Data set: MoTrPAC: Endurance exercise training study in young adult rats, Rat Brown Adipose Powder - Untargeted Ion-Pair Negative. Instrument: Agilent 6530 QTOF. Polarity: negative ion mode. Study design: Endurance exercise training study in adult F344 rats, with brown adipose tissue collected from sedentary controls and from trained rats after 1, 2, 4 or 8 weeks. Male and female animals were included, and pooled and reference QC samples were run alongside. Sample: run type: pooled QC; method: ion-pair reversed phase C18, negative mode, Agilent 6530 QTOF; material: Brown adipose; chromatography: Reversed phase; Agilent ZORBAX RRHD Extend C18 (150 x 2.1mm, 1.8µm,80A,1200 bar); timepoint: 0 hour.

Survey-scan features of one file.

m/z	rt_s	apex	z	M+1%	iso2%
1018.009	855	2.5e3	-	-	-
984.989	855	2.4e3	-	-	-
976.004	855	2.1e3	-	-	-
958.987	855	2.0e3	-	-	-
968.989	855	2.0e3	-	-	-
130.941	856	9.4e3	-	-	-
494.259	856	5.3e3	-	-	-
1158.999	856	3.5e3	-	-	-
1148.999	856	3.5e3	-	-	-
1114.996	856	3.5e3	-	-	-
1196.012	856	3.4e3	1	94	-
1181.000	856	3.2e3	-	-	-
1168.011	856	3.2e3	-	-	-
1140.999	856	3.2e3	-	-	-
1060.005	856	3.0e3	-	-	-
1036.000	856	3.0e3	1	79	-
1044.991	856	2.6e3	-	-	-
999.999	856	2.3e3	1	85	-
1024.992	856	2.2e3	-	-	-
1002.992	856	2.1e3	-	-	-
946.992	856	2.0e3	-	-	-
856.122	856	2.0e3	-	-	-
434.267	857	5.8e3	1	33	-
992.254	857	4.6e3	1	46	-
516.232	857	3.2e3	-	-	-
1193.004	857	3.2e3	-	-	-
1161.001	857	3.1e3	1	104	-
1102.998	857	3.0e3	-	-	-
1094.988	857	2.8e3	-	-	-
1018.989	857	2.4e3	-	-	-
225.175	857	2.4e3	-	-	-
939.999	857	2.2e3	-	-	-
933.997	857	2.1e3	-	-	-
572.287	858	5.7e3	1	48	-
1154.994	858	3.4e3	1	84	100
1116.014	858	3.0e3	-	-	-
1134.997	858	2.9e3	-	-	-
1106.999	858	2.9e3	-	-	-
1010.000	858	2.7e3	-	-	-
1010.985	858	2.4e3	-	-	-
1034.990	858	2.4e3	-	-	-
1042.992	858	2.4e3	-	-	-
956.984	858	2.0e3	-	-	-
231.935	859	5.1e3	-	-	-
484.256	859	4.6e3	-	-	-
456.287	859	4.2e3	-	-	-
1040.000	859	3.3e3	1	87	100
1050.006	859	3.2e3	-	-	-
1080.008	859	3.1e3	-	-	-
1045.998	859	3.0e3	1	86	106
1130.013	859	3.0e3	-	-	-
1074.994	859	3.0e3	-	-	-
1164.993	859	2.9e3	1	114	-
1096.994	859	2.9e3	-	-	-
1066.005	859	2.9e3	-	-	-
1004.006	859	2.7e3	-	-	-
998.003	859	2.6e3	-	-	-
1062.988	859	2.6e3	-	-	-
989.999	859	2.5e3	-	-	-
985.999	859	2.5e3	-	-	-
1064.993	859	2.5e3	-	-	-
545.262	859	2.0e3	-	-	-
972.231	860	5.6e3	1	39	20
266.200	860	3.9e3	-	-	-
527.292	860	3.5e3	-	-	-
1108.007	860	3.3e3	-	-	-
1112.011	860	3.3e3	-	-	-
1072.003	860	3.3e3	-	-	-
1178.011	860	3.3e3	-	-	-
1068.006	860	3.2e3	-	-	-
991.997	860	3.1e3	-	-	-
1150.012	860	2.9e3	-	-	-
1023.999	860	2.7e3	-	-	-
954.000	860	2.6e3	-	-	-
390.297	860	2.2e3	-	-	-
918.985	860	2.2e3	-	-	-
399.306	860	2.0e3	-	-	-
586.300	860	2.0e3	-	-	-
1090.008	861	3.5e3	-	-	-
1152.012	861	3.2e3	-	-	-
1056.009	861	3.2e3	-	-	-
1184.998	861	3.2e3	-	-	-
1164.010	861	3.2e3	-	-	-
1123.996	861	3.2e3	-	-	-
1126.008	861	3.1e3	-	-	-
1104.007	861	3.1e3	-	-	-
1194.013	861	3.1e3	1	114	-
744.924	861	3.0e3	-	-	-
1016.002	861	3.0e3	1	75	77
1174.010	861	3.0e3	-	-	-
1096.008	861	3.0e3	-	-	-
1160.013	861	2.9e3	-	-	-
981.993	861	2.9e3	-	-	-
987.995	861	2.8e3	-	-	-
959.998	861	2.5e3	-	-	-
1046.007	861	2.4e3	-	-	-
1026.988	861	2.3e3	-	-	-
994.990	861	2.3e3	-	-	-
970.992	861	2.0e3	-	-	-
131.940	861	2.0e3	-	-	-
1094.007	862	3.4e3	-	-	-
1106.006	862	3.3e3	-	-	-
1070.004	862	3.2e3	-	-	-
1192.012	862	3.0e3	-	-	-
1184.012	862	3.0e3	-	-	-
1074.006	862	2.9e3	-	-	-
1086.011	862	2.9e3	-	-	-
995.994	862	2.9e3	-	-	-
1007.998	862	2.8e3	1	66	-
1088.015	862	2.7e3	-	-	-
1020.001	862	2.6e3	-	-	-
560.257	862	2.5e3	-	-	-
1014.000	862	2.5e3	-	-	-
1079.003	862	2.4e3	-	-	-
972.002	862	2.3e3	-	-	-
955.996	862	2.2e3	1	70	-
945.988	862	2.2e3	-	-	-
942.000	862	2.0e3	-	-	-
350.112	863	9.6e3	-	-	-
435.085	863	5.0e3	-	-	-
520.060	863	4.8e3	-	-	-
605.033	863	4.6e3	-	-	-
774.983	863	3.5e3	-	-	-
690.010	863	3.5e3	-	-	-
1110.009	863	3.3e3	-	-	-
1118.009	863	3.3e3	-	-	-
1158.011	863	3.3e3	-	-	-
1116.006	863	3.2e3	-	-	-
1052.003	863	3.2e3	-	-	-
1088.001	863	3.2e3	-	-	-
1054.005	863	3.1e3	-	-	-
1180.010	863	3.1e3	-	-	-
538.276	863	3.1e3	-	-	-
966.000	863	2.9e3	-	-	-
1044.003	863	2.9e3	-	-	-
1146.010	863	2.9e3	-	-	-
1132.010	863	2.8e3	-	-	-
978.000	863	2.3e3	-	-	-
950.983	863	2.3e3	-	-	-
945.998	863	2.2e3	-	-	-
963.994	863	2.0e3	-	-	-
949.995	863	2.0e3	-	-	-
440.142	864	4.3e3	-	-	-
567.294	864	3.6e3	-	-	-
1176.012	864	3.5e3	-	-	-
1140.008	864	3.3e3	-	-	-
1114.009	864	3.3e3	-	-	-
1098.006	864	3.1e3	-	-	-
1061.998	864	3.1e3	-	-	-
1082.006	864	3.0e3	-	-	-
1188.012	864	3.0e3	-	-	-
1028.002	864	2.9e3	-	-	-
1064.002	864	2.8e3	-	-	-
1018.275	864	2.8e3	1	49	-
586.306	864	2.4e3	-	-	-
755.214	864	1.9e3	-	-	-
389.293	865	5.8e3	-	-	-
309.142	865	5.2e3	-	-	-
1146.886	865	4.7e3	1	28	-
566.291	865	3.4e3	-	-	-
1100.010	865	3.1e3	-	-	-
1120.008	865	3.1e3	-	-	-
1021.999	865	2.9e3	-	-	-
1034.002	865	2.8e3	1	78	96
1002.001	865	2.7e3	-	-	-
1055.999	865	2.6e3	-	-	-
993.998	865	2.5e3	-	-	-
969.994	865	2.5e3	-	-	-
1038.992	865	2.4e3	-	-	-
937.995	865	2.2e3	-	-	-
910.975	865	1.9e3	-	-	-
503.296	866	7.8e3	-	-	-
948.238	866	7.2e3	1	55	20
1134.005	866	3.3e3	-	-	-
1190.011	866	3.2e3	-	-	-
1154.010	866	3.1e3	-	-	-
1080.001	866	2.9e3	-	-	-
1182.014	866	2.6e3	-	-	-
1012.000	866	2.6e3	-	-	-
951.996	866	2.4e3	-	-	-
911.992	866	2.0e3	-	-	-
976.941	867	8.4e3	-	-	-
787.219	867	6.8e3	1	40	18
520.269	867	5.6e3	-	-	-
595.290	867	4.5e3	-	-	-
1122.007	867	3.7e3	-	-	-
1148.012	867	3.5e3	-	-	-
1170.010	867	3.0e3	-	-	-
1102.008	867	3.0e3	-	-	-
1142.008	867	2.9e3	-	-	-
1078.004	867	2.9e3	-	-	-
1030.001	867	2.7e3	-	-	-
977.985	867	2.7e3	-	-	-
648.310	867	2.6e3	-	-	-
957.998	867	2.5e3	-	-	-
1066.989	867	2.2e3	-	-	-
931.994	867	2.2e3	-	-	-
970.218	867	2.2e3	1	67	-
1061.002	867	2.0e3	-	-	-
503.362	868	7.3e3	-	-	-
1061.916	868	6.8e3	-	-	-
617.271	868	6.8e3	1	41	23
957.168	868	6.7e3	-	-	-
872.194	868	6.3e3	1	49	-
702.245	868	5.6e3	1	45	-
1042.140	868	4.5e3	1	53	31
494.278	868	4.2e3	-	-	-
354.212	868	4.0e3	-	-	-
1127.113	868	3.7e3	-	-	-
379.142	868	3.7e3	-	-	-
1186.013	868	3.2e3	-	-	-
1198.013	868	3.1e3	-	-	-
1071.000	868	2.5e3	-	-	-
975.997	868	2.4e3	-	-	-
1056.987	868	2.0e3	-	-	-
796.491	868	1.9e3	-	-	-
1128.009	869	3.3e3	-	-	-
1005.997	869	2.5e3	-	-	-
907.989	869	1.9e3	-	-	-
794.924	870	4.5e3	-	-	-
472.321	870	3.6e3	-	-	-
973.998	870	2.4e3	-	-	-
1170.989	870	2.1e3	-	-	-
937.990	870	2.1e3	-	-	-
968.001	870	2.0e3	-	-	-
983.968	871	5.3e3	-	-	-
1172.007	871	2.8e3	-	-	-
556.270	871	2.3e3	-	-	-
632.263	871	2.0e3	-	-	-
919.991	871	2.0e3	-	-	-
1110.999	872	2.2e3	-	-	-
564.294	873	6.9e3	-	-	-
388.232	873	6.8e3	-	-	-
1066.276	873	3.2e3	1	52	-
291.186	873	2.8e3	-	-	-
1023.993	873	2.5e3	-	-	-
1049.993	873	2.5e3	-	-	-
565.304	873	2.5e3	-	-	-
501.300	873	2.3e3	-	-	-
554.284	873	2.0e3	-	-	-
581.314	874	4.6e3	1	40	-
1037.992	874	4.3e3	-	-	-
974.257	874	4.2e3	1	54	-
1058.003	874	3.2e3	-	-	-
498.324	874	2.9e3	-	-	-
998.255	874	2.0e3	-	-	-
683.235	875	9.0e3	1	31	19
529.313	875	6.0e3	1	40	-
611.360	875	4.8e3	1	36	-
768.210	875	4.5e3	-	-	-
853.185	875	3.8e3	-	-	-
283.230	875	3.7e3	-	-	-
938.158	875	3.6e3	-	-	-
1160.909	875	3.4e3	-	-	-
132.919	875	3.4e3	-	-	-
990.962	876	5.7e3	-	-	-
494.315	876	3.8e3	1	35	-
730.597	876	3.1e3	-	-	-
227.195	877	6.6e3	-	-	-
505.330	877	6.4e3	-	-	-
280.154	877	5.8e3	-	-	-
518.253	877	4.9e3	-	-	-
543.351	877	4.2e3	-	-	-
767.425	877	3.6e3	-	-	-
754.499	877	2.8e3	-	-	-
822.015	877	2.8e3	-	-	-
570.309	877	2.7e3	-	-	-
527.310	877	2.4e3	-	-	-
565.317	877	2.2e3	-	-	-
688.203	877	2.2e3	-	-	-
737.414	877	2.1e3	-	-	-
495.282	877	2.1e3	-	-	-
985.205	878	8.9e3	-	-	-
624.328	878	8.6e3	1	32	13
745.444	878	7.5e3	1	42	-
824.529	878	6.3e3	-	-	-
844.926	878	4.1e3	-	-	-
374.154	878	3.8e3	-	-	-
906.987	878	2.9e3	-	-	-
293.169	878	2.7e3	-	-	-
578.359	878	2.5e3	-	-	-
776.484	878	2.0e3	-	-	-
323.161	879	6.1e3	1	19	-
631.296	879	2.0e3	-	-	-
611.301	879	2.0e3	-	-	-
482.112	880	6.3e3	1	49	-
567.087	880	5.9e3	1	37	-
557.411	880	5.6e3	-	-	-
1070.179	880	5.5e3	1	48	34
398.135	880	5.5e3	-	-	-
731.284	880	5.2e3	1	44	-
303.158	880	3.9e3	-	-	-
737.040	880	3.4e3	1	55	-
363.177	880	3.2e3	-	-	-
1149.413	880	2.6e3	-	-	-
100.931	880	2.2e3	-	-	-
314.162	881	7.0e3	-	-	-
734.394	881	5.7e3	1	43	-
825.533	881	3.8e3	-	-	-
1064.433	881	3.6e3	-	-	-
986.218	881	3.3e3	-	-	-
817.261	881	2.4e3	-	-	-
1116.007	881	2.2e3	1	55	-
567.093	882	5.5e3	-	-	-
990.972	882	5.2e3	-	-	-
389.301	882	5.1e3	-	-	-
647.311	882	4.6e3	-	-	-
1020.310	882	4.3e3	1	62	-
489.356	882	3.9e3	1	36	-
603.293	882	3.8e3	-	-	-
752.475	882	3.8e3	-	-	-
498.252	882	3.1e3	-	-	-
902.235	882	2.5e3	-	-	-
981.000	882	2.2e3	-	-	-
1022.275	882	2.2e3	-	-	-
1156.171	882	2.1e3	-	-	-
493.326	882	2.1e3	-	-	-
397.218	883	8.9e3	-	-	-
905.994	883	8.0e3	-	-	-
526.304	883	3.2e3	-	-	-
1001.290	883	3.1e3	-	-	-
659.326	883	2.5e3	-	-	-
808.581	884	9.9e3	-	-	-
529.280	884	7.9e3	-	-	-
643.276	884	5.9e3	-	-	-
931.443	884	5.6e3	1	52	-
555.334	884	4.2e3	-	-	-
562.285	884	4.2e3	-	-	-
474.253	884	3.9e3	-	-	-
470.254	884	3.8e3	-	-	-
520.259	884	3.4e3	-	-	-
474.335	884	3.4e3	-	-	-
810.574	884	3.1e3	1	46	-
475.332	884	2.8e3	-	-	-
541.306	884	2.2e3	-	-	-
974.271	884	2.2e3	-	-	-
567.342	885	5.6e3	-	-	-
953.427	885	5.3e3	1	64	23
579.295	885	5.3e3	-	-	-
401.891	885	4.5e3	-	-	-
1123.377	885	3.2e3	-	-	-
731.603	885	2.4e3	-	-	-
1124.017	886	2.0e3	-	-	-
653.241	887	4.2e3	-	-	-
1046.340	887	2.7e3	-	-	-
496.313	888	5.7e3	-	-	-
656.831	888	5.3e3	-	-	-
741.809	888	4.4e3	-	-	-
280.159	888	3.9e3	-	-	-
489.367	888	3.8e3	1	31	-
523.306	888	3.0e3	-	-	-
1038.022	888	2.2e3	-	-	-
557.427	889	5.8e3	1	36	-
434.238	889	5.0e3	-	-	-
1005.005	889	4.1e3	-	-	-
298.156	889	4.0e3	-	-	-
132.924	889	3.4e3	-	-	-
829.296	889	3.3e3	-	-	-
561.358	889	3.0e3	1	42	-
115.920	889	2.7e3	-	-	-
822.612	889	2.2e3	1	75	-
1174.965	889	2.1e3	-	-	-
570.285	889	2.1e3	-	-	-
531.273	890	9.4e3	1	41	-
323.189	890	8.3e3	1	23	-
835.049	890	6.5e3	1	30	-
920.027	890	4.7e3	1	36	19
535.240	890	3.5e3	-	-	-
605.246	890	3.3e3	-	-	-
651.375	891	9.6e3	1	43	31
673.357	891	7.6e3	1	49	-
407.188	891	6.4e3	-	-	-
552.332	891	6.4e3	-	-	-
758.334	891	5.7e3	1	57	-
843.312	891	5.5e3	1	48	-
471.214	891	4.0e3	-	-	-
295.227	891	3.5e3	-	-	-
307.195	891	3.3e3	-	-	-
1013.268	891	3.2e3	-	-	-
494.332	891	3.0e3	-	-	-
659.344	891	2.8e3	-	-	-
852.584	891	2.4e3	1	67	-
554.301	891	2.4e3	-	-	-
933.430	891	2.4e3	-	-	-
497.316	891	2.4e3	-	-	-
654.305	892	7.0e3	-	-	-
557.384	892	6.2e3	1	28	-
592.251	892	6.0e3	1	42	-
225.186	892	4.3e3	-	-	-
775.276	892	4.2e3	-	-	-
378.156	892	3.7e3	-	-	-
677.231	892	2.4e3	-	-	-
1098.244	892	2.3e3	1	62	-
998.286	892	2.0e3	-	-	-
399.323	892	2.0e3	-	-	-
557.310	892	2.0e3	-	-	-
561.255	893	5.7e3	-	-	-
594.342	893	3.2e3	-	-	-
588.315	893	2.5e3	-	-	-
802.470	893	2.4e3	1	64	-
